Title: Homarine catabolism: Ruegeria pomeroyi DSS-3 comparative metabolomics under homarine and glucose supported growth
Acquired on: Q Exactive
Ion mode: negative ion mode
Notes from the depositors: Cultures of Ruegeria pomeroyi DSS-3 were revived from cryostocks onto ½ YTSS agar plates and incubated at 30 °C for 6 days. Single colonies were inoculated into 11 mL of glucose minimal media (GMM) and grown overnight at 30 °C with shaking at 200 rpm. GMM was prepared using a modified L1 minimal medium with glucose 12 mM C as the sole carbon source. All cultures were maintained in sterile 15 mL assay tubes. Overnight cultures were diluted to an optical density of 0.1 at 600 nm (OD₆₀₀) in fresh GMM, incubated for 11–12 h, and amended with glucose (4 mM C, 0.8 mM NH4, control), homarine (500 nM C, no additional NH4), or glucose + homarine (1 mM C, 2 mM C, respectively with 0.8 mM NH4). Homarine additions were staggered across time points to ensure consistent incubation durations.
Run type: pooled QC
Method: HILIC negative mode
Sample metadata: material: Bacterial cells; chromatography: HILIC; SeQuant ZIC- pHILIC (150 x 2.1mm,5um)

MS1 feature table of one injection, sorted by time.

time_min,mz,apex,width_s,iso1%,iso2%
0.09,99.0552,4.1e5,4,-,-
0.09,112.0028,4.1e5,6,-,-
0.09,115.0389,3.8e5,4,-,-
0.09,96.0555,2.6e5,8,-,-
0.09,87.0439,2.4e5,31,-,-
0.09,99.0076,2.2e5,4,-,-
0.09,115.0502,2.1e5,3,-,-
0.09,121.0284,1.7e5,12,-,-
0.09,92.0494,1.6e5,29,-,-
0.09,198.0225,1.2e5,11,-,-
0.09,128.0091,1.2e5,6,-,-
0.09,113.0232,1.1e5,4,-,-
0.09,71.0238,9.8e4,6,-,-
0.09,157.0862,9.2e4,5,-,-
0.09,152.0344,8.1e4,45,-,-
0.09,125.0234,5.2e4,7,-,-
0.13,299.2591,3.6e5,4,-,-
0.13,161.9128,1.2e5,6,-,-
0.14,281.2486,3.5e5,5,-,-
0.14,269.2487,1.9e5,5,-,-
0.14,114.9352,1.0e5,9,-,-
0.14,61.0141,5.3e4,17,-,-
0.16,336.3273,1.3e5,110,-,-
0.16,272.8833,1.1e5,7,-,-
0.16,129.0911,8.4e4,11,-,-
0.16,61.0257,5.8e4,9,-,-
0.16,160.0619,5.3e4,7,-,-
0.18,61.0006,1.8e5,15,-,-
0.18,186.0778,1.1e5,8,-,-
0.18,61.0160,8.5e4,20,-,-
0.18,311.1688,7.6e4,17,-,-
0.19,135.9700,4.0e4,11,-,-
0.21,241.2171,6.1e4,10,-,-
0.21,78.9177,4.2e4,27,-,-
0.28,112.0505,6.2e4,10,-,-
0.31,77.9684,4.2e4,28,-,-
0.31,157.0861,4.1e4,15,-,-
0.33,61.0168,1.4e5,9,-,-
0.33,76.0109,4.7e4,19,-,-
0.34,213.0737,1.4e5,12,-,-
0.34,119.0240,4.9e4,8,-,-
0.34,187.0617,4.3e4,13,-,-
0.36,164.0345,4.6e4,28,-,-
0.38,227.0207,4.0e4,6,-,-
0.39,161.0459,4.8e4,9,-,-
0.39,140.0456,4.0e4,13,-,-
0.39,200.0937,3.6e4,9,-,-
0.41,61.0269,3.7e4,19,-,-
0.48,206.1625,3.6e4,29,-,-
0.51,146.9650,7.0e4,55,-,-
0.51,227.0082,4.5e4,7,-,-
0.53,206.0465,3.9e4,33,-,-
0.58,88.0028,1.3e5,48,-,-
0.58,248.0799,4.5e4,24,-,-
0.61,61.0165,1.3e5,6,-,-
0.61,238.1276,5.0e4,35,-,-
0.61,241.2171,3.7e4,12,-,-
0.63,133.0590,4.5e4,11,-,-
0.63,184.0621,3.5e4,11,-,-
0.64,171.0668,1.6e5,15,-,-
0.64,165.0773,6.4e4,35,-,-
0.64,126.0298,5.4e4,22,-,-
0.64,78.9657,4.1e4,31,-,-
0.64,138.0299,3.9e4,9,-,-
0.67,250.1448,4.6e4,34,-,-
0.67,61.0270,3.7e4,16,-,-
0.69,61.0168,1.7e5,4,-,-
0.69,115.0057,3.6e4,9,-,-
0.72,175.0618,1.4e5,8,-,-
0.72,133.0397,6.5e4,5,-,-
0.72,95.9749,4.4e4,32,-,-
0.74,134.0349,2.5e5,13,-,-
0.74,84.0191,6.3e4,18,-,-
0.74,164.0457,5.4e4,61,-,-
0.74,123.0189,4.8e4,13,-,-
0.75,92.0242,3.7e5,7,-,-
0.75,68.0130,3.1e5,8,-,-
0.75,136.0506,2.4e5,8,-,-
0.75,65.9973,2.2e5,27,-,-
0.75,124.0505,2.1e5,7,-,-
0.75,131.0353,2.0e5,7,-,-
0.75,118.0399,2.0e5,8,-,-
0.75,123.0553,2.0e5,13,-,-
0.75,66.0085,1.7e5,6,-,-
0.75,147.0666,1.7e5,8,-,-
0.75,157.0510,1.6e5,14,-,-
0.75,159.0668,1.4e5,7,-,-
0.75,186.0778,1.3e5,7,-,-
0.75,108.0555,1.1e5,8,-,-
0.75,108.0192,9.9e4,15,-,-
0.75,144.0557,8.0e4,5,-,-
0.75,94.0286,5.3e4,42,-,-
0.75,160.0508,5.1e4,36,-,-
0.75,107.0370,4.9e4,18,-,-
0.75,174.0776,4.2e4,11,-,-
0.75,200.0937,4.1e4,14,-,-
0.77,93.0082,1.1e5,6,-,-
0.77,116.0243,6.5e4,31,-,-
0.77,146.0350,6.2e4,36,-,-
0.77,76.0109,5.5e4,15,-,-
0.77,110.0236,5.3e4,14,-,-
0.79,102.0549,1.5e5,116,-,-
0.79,283.6375,5.5e4,121,-,-
0.80,210.0590,1.6e5,24,-,-
0.80,61.0360,8.9e4,14,-,-
0.80,120.0192,4.0e4,21,-,-
0.82,205.1593,2.3e5,397,-,-
0.82,61.0168,1.3e5,7,-,-
0.85,214.0798,1.7e5,35,-,-
0.85,248.0799,7.0e4,8,-,-
0.85,115.0058,4.1e4,10,-,-
0.87,120.0556,3.4e5,5,-,-
0.87,105.0446,3.1e5,6,-,-
0.87,130.0400,2.5e5,6,-,-
0.87,133.0509,2.3e5,19,-,-
0.87,147.0667,2.1e5,15,-,-
0.87,171.0669,1.8e5,5,-,-
0.87,122.0349,1.7e5,5,-,-
0.87,157.0511,1.7e5,8,-,-
0.87,186.0778,1.5e5,8,-,-
0.87,76.9868,9.2e4,3,-,-
0.87,173.0460,7.0e4,43,-,-
0.87,185.0824,6.9e4,19,-,-
0.87,190.0728,6.3e4,35,-,-
0.87,119.0239,4.9e4,13,-,-
0.87,188.9388,4.8e4,31,-,-
0.88,158.0074,3.5e5,130,-,-
0.88,131.0352,2.1e5,6,-,-
0.88,163.0617,2.0e5,7,-,-
0.88,66.0085,1.7e5,6,-,-
0.88,159.0668,1.7e5,15,-,-
0.88,162.0664,1.3e5,7,-,-
0.88,173.0824,1.2e5,10,-,-
0.88,67.0289,1.2e5,16,-,-
0.88,121.0396,1.1e5,9,-,-
0.88,162.0777,1.0e5,21,-,-
0.88,134.0713,9.9e4,7,-,-
0.88,161.0824,8.2e4,11,-,-
0.88,152.0457,6.8e4,31,-,-
0.88,174.0777,6.6e4,5,-,-
0.88,135.0302,5.9e4,8,-,-
0.88,206.0465,5.2e4,34,-,-
0.88,139.0503,5.1e4,22,-,-
0.88,216.0886,5.0e4,36,-,-
0.88,225.0890,5.0e4,16,-,-
0.88,183.0669,4.6e4,32,-,-
0.88,104.0242,4.5e4,16,-,-
0.88,148.1122,4.3e4,20,-,-
0.88,123.0190,4.1e4,9,-,-
0.90,250.1448,5.6e4,27,-,-
0.92,214.0812,1.8e5,25,-,-
0.92,61.0257,4.1e4,6,-,-
0.93,474.2855,5.1e4,11,-,-
0.93,232.9243,3.9e4,12,-,-
0.93,194.9392,3.6e4,32,-,-
0.93,337.3304,3.6e4,20,-,-
0.95,170.9960,5.1e4,7,-,-
0.95,171.1018,4.7e4,19,-,-
0.95,283.6298,3.8e4,31,-,-
0.98,61.0165,1.4e5,13,-,-
0.98,121.0033,4.4e4,6,-,-
0.98,226.9758,3.9e4,4,-,-
1.01,100.9449,1.4e5,54,-,-
1.01,76.9868,7.8e4,15,-,-
1.01,89.0133,5.6e4,11,-,-
1.01,98.0348,5.6e4,18,-,-
1.01,164.0344,4.3e4,28,-,-
1.03,174.0777,6.1e4,6,-,-
1.04,121.0508,3.0e5,12,-,-
1.04,148.0507,2.0e5,13,-,-
1.04,150.0664,1.9e5,18,-,-
1.04,124.0505,1.8e5,7,-,-
1.04,175.0618,1.4e5,7,-,-
1.04,96.0555,1.3e5,14,-,-
1.04,138.0663,1.3e5,27,-,-
1.04,149.0460,1.2e5,20,-,-
1.04,177.0775,1.2e5,6,-,-
1.04,144.0558,1.1e5,19,-,-
1.04,135.0666,1.1e5,8,-,-
1.04,148.0619,8.6e4,7,-,-
1.04,133.0397,5.6e4,23,-,-
1.04,126.0298,4.5e4,20,-,-
1.04,140.0456,3.9e4,13,-,-
1.04,191.0932,3.6e4,9,-,-
1.06,66.0085,1.8e5,6,-,-
1.06,111.0552,1.7e5,18,-,-
1.06,161.0460,6.0e4,18,-,-
1.06,84.0191,5.9e4,16,-,-
1.06,184.0622,5.1e4,7,-,-
1.06,94.0399,5.1e4,6,-,-
1.06,72.9919,4.2e4,31,-,-
1.06,123.0189,4.1e4,31,-,-
1.06,151.0617,4.1e4,20,-,-
1.09,88.9868,5.1e4,9,-,-
1.09,226.9719,4.3e4,8,-,-
1.11,172.0621,9.1e4,11,-,-
1.11,107.0370,7.7e4,17,-,-
1.13,90.0085,1.1e5,5,-,-
1.13,61.0165,1.1e5,8,-,-
1.13,235.9532,5.2e4,14,-,-
1.13,82.9597,4.3e4,10,-,-
1.13,150.0298,3.9e4,11,-,-
1.14,656.4934,5.4e4,6,-,-
1.14,173.9567,4.8e4,16,-,-
1.14,61.0263,4.1e4,19,-,-
1.16,686.5027,4.9e4,5,-,-
1.16,132.0193,3.7e4,19,-,-
1.17,773.5329,9.4e4,6,-,-
1.19,672.4878,7.1e4,7,-,-
1.19,265.1570,5.1e4,49,-,-
1.20,859.3812,7.5e4,7,54,-
1.22,136.0506,1.8e5,20,-,-
1.22,479.0697,6.6e4,12,-,-
1.22,683.2765,6.6e4,12,-,-
1.22,415.0572,6.3e4,14,-,-
1.22,134.8936,3.9e4,30,-,-
1.23,107.0239,1.5e5,6,-,-
1.23,401.0271,1.3e5,12,-,-
1.23,114.0185,1.1e5,8,-,-
1.25,611.2555,2.6e5,16,31,-
1.25,66.0085,1.5e5,6,-,-
1.25,202.0728,5.4e4,19,-,-
1.25,239.0596,4.0e4,15,-,-
1.27,426.9676,1.8e5,12,-,-
1.27,481.0348,8.4e4,12,-,-
1.27,465.0397,7.6e4,11,-,-
1.27,481.3376,6.6e4,24,-,-
1.27,429.0726,6.5e4,12,-,-
1.27,445.0336,4.1e4,8,-,-
1.28,265.1480,2.2e5,12,-,-
1.28,417.0226,1.7e5,9,-,-
1.28,539.3798,5.6e4,16,-,-
1.28,597.4219,4.9e4,14,-,-
1.30,315.0638,1.5e5,8,-,-
1.30,365.0605,1.5e5,10,-,-
1.30,248.5815,5.5e4,11,-,-
1.30,381.0215,3.7e4,9,-,-
1.31,567.2292,3.7e5,16,32,-
1.31,301.0480,3.1e5,7,12,-
1.31,108.0385,4.2e4,19,-,-
1.31,210.0781,3.5e4,11,-,-
1.33,159.0667,1.5e5,7,-,-
1.33,287.0325,1.3e5,7,-,-
1.33,381.0551,4.0e4,8,-,-
1.34,337.0151,1.1e5,7,-,-
1.34,239.0670,5.2e4,7,-,-
1.34,168.9885,4.9e4,11,-,-
1.34,148.0619,4.6e4,10,-,-
1.34,139.0503,4.5e4,14,-,-
1.34,160.0507,4.5e4,21,-,-
1.36,293.1759,2.6e5,13,22,-
1.36,353.0100,2.0e5,9,-,-
1.36,248.0799,1.5e5,17,-,-
1.36,61.0163,1.1e5,5,-,-
1.36,241.1443,6.5e4,11,-,-
1.36,387.1693,5.2e4,5,-,-
1.36,212.9787,4.7e4,5,-,-
1.37,237.0353,1.7e5,7,-,-
1.37,273.0026,6.8e4,9,-,-
1.37,224.0562,5.8e4,11,-,-
1.37,309.1710,3.8e4,7,-,-
1.37,349.2020,3.6e4,7,-,-
1.39,123.0665,4.5e4,22,-,-
1.40,122.9665,3.5e4,12,-,-
1.42,171.1382,1.6e5,13,-,-
1.42,423.2962,8.0e4,23,-,-
1.42,227.1649,5.2e4,11,-,-
1.42,201.1491,4.1e4,7,-,-
1.42,203.0132,3.9e4,5,-,-
1.43,162.9815,8.5e4,9,-,-
1.43,319.1035,8.1e4,7,-,-
1.43,213.1492,5.4e4,9,-,-
1.43,118.9914,4.8e4,8,-,-
1.43,187.1334,4.1e4,9,-,-
1.43,329.1277,4.0e4,6,-,-
1.43,345.1705,4.0e4,16,-,-
1.43,567.2662,3.9e4,6,-,-
1.43,229.1442,3.7e4,7,-,-
1.43,103.0388,3.5e4,5,-,-
1.45,401.0876,1.4e5,12,28,-
1.45,173.1175,1.0e5,10,-,-
1.45,329.1394,4.3e4,12,-,-
1.45,193.1075,4.3e4,21,-,-
1.46,225.1129,5.4e4,13,-,-
1.46,94.0286,4.7e4,11,-,-
1.48,313.1446,6.6e4,12,-,-
1.48,253.1443,6.5e4,11,-,-
1.48,190.0727,5.3e4,6,-,-
1.48,184.0621,5.2e4,7,-,-
1.48,363.2389,5.1e4,22,-,-
1.48,110.0429,4.2e4,14,-,-
1.51,199.1335,3.1e5,12,15,-
1.51,159.0668,1.6e5,9,-,-
1.51,61.0168,1.4e5,5,-,-
1.51,66.0085,1.2e5,8,-,-
1.51,84.0191,5.7e4,26,-,-
1.51,221.0814,5.3e4,15,-,-
1.51,76.0109,4.8e4,76,-,-
1.51,161.0460,4.6e4,20,-,-
1.51,138.0299,4.5e4,9,-,-
1.51,317.0428,4.3e4,10,-,-
1.51,92.0323,4.3e4,8,-,-
1.51,116.0243,4.2e4,6,-,-
1.51,200.0936,3.9e4,6,-,-
1.51,160.0620,3.8e4,15,-,-
1.52,163.0616,2.0e5,8,-,-
1.52,365.2544,9.7e4,18,-,-
1.52,158.1259,8.6e4,9,-,-
1.52,173.0047,7.6e4,9,-,-
1.52,150.0299,5.3e4,9,-,-
1.52,177.0915,5.2e4,11,-,-
1.52,226.9526,4.6e4,11,-,-
1.54,61.0010,2.0e5,19,-,-
1.54,199.0973,4.6e4,9,-,-
1.54,327.1599,3.7e4,8,-,-
1.55,307.2126,4.4e4,13,-,-
1.57,319.1398,2.1e5,7,-,-
1.57,61.0360,1.1e5,10,-,-
1.57,267.1239,3.9e4,15,-,-
1.58,288.9975,1.7e5,12,-,-
1.58,173.0224,4.2e4,5,-,-
1.58,194.9393,3.6e4,7,-,-
1.60,214.0798,1.5e5,81,-,-
1.60,185.1176,1.3e5,6,-,-
1.60,179.0342,9.4e4,9,-,-
1.60,339.1998,4.4e4,13,-,-
1.60,211.2766,3.9e4,6,-,-
1.60,170.9960,3.7e4,7,-,-
1.61,227.0921,1.6e5,20,-,-
1.61,241.0717,6.9e4,17,-,-
1.61,159.1018,5.1e4,11,-,-
1.61,225.0072,4.6e4,15,-,-
1.61,193.0499,4.4e4,6,-,-
1.61,503.1443,4.3e4,10,-,-
1.61,95.9749,3.9e4,19,-,-
1.63,61.0164,1.3e5,6,-,-
1.63,165.0401,8.6e4,12,-,-
1.63,80.9156,3.9e4,41,-,-
1.63,283.6298,3.5e4,25,-,-
1.64,103.0389,1.2e5,6,-,-
1.64,197.0814,9.3e4,7,-,-
1.64,165.0188,5.4e4,15,-,-
1.64,250.1448,4.9e4,21,-,-
1.66,113.0757,1.9e5,8,-,-
1.66,98.0235,1.3e5,78,-,-
1.66,155.0866,6.1e4,8,-,-
1.66,226.9474,5.4e4,12,-,-
1.66,135.9700,4.5e4,20,-,-
1.66,275.1138,4.2e4,6,-,-
1.66,187.0973,4.0e4,14,-,-
1.66,232.9242,3.9e4,7,-,-
1.66,179.0567,3.8e4,16,-,-
1.66,115.0502,3.5e4,26,-,-
1.67,242.1760,9.8e4,8,-,-
1.67,159.0067,6.1e4,11,-,-
1.67,214.9685,4.2e4,6,-,-
1.69,61.0168,1.2e5,6,-,-
1.69,123.0665,6.7e4,15,-,-
1.71,171.1019,2.4e5,15,-,-
1.71,193.1074,4.6e4,9,-,-
1.72,145.0861,6.1e4,8,-,-
1.72,140.0455,5.4e4,10,-,-
1.72,94.0286,5.0e4,32,-,-
1.72,100.0028,4.0e4,36,-,-
1.74,118.0399,3.7e5,4,-,-
1.74,130.0400,3.6e5,6,-,-
1.74,131.0353,3.5e5,4,-,-
1.74,121.0509,3.2e5,8,-,-
1.74,136.0506,3.0e5,8,-,-
1.74,133.0509,2.8e5,7,-,-
1.74,171.0667,2.6e5,7,-,-
1.74,148.0507,2.6e5,9,-,-
1.74,163.0617,2.6e5,9,-,-
1.74,159.0667,2.5e5,6,-,-
1.74,147.0666,2.5e5,5,-,-
1.74,134.0350,2.4e5,9,-,-
1.74,157.0511,2.4e5,7,-,-
1.74,186.0778,2.3e5,5,-,-
1.74,150.0664,2.3e5,5,-,-
1.74,66.0085,2.2e5,8,-,-
1.74,124.0505,1.9e5,9,-,-
1.74,122.0348,1.9e5,7,-,-
1.74,90.0085,1.8e5,5,-,-
1.74,107.0239,1.7e5,10,-,-
1.74,108.0556,1.6e5,4,-,-
1.74,189.0774,1.6e5,5,-,-
1.74,93.0082,1.5e5,6,-,-
1.74,138.0663,1.5e5,8,-,-
1.74,162.0664,1.4e5,6,-,-
1.74,175.0618,1.3e5,11,-,-
1.74,144.0557,1.3e5,6,-,-
1.74,134.0713,1.2e5,19,-,-
1.74,177.0774,1.2e5,12,-,-
1.74,96.0555,1.2e5,17,-,-
1.74,89.0133,1.2e5,5,-,-
1.74,108.0192,1.2e5,8,-,-
1.74,116.0242,1.2e5,3,-,-
1.74,149.0459,1.1e5,9,-,-
1.74,198.0779,1.1e5,14,-,-
1.74,119.0604,1.1e5,8,-,-
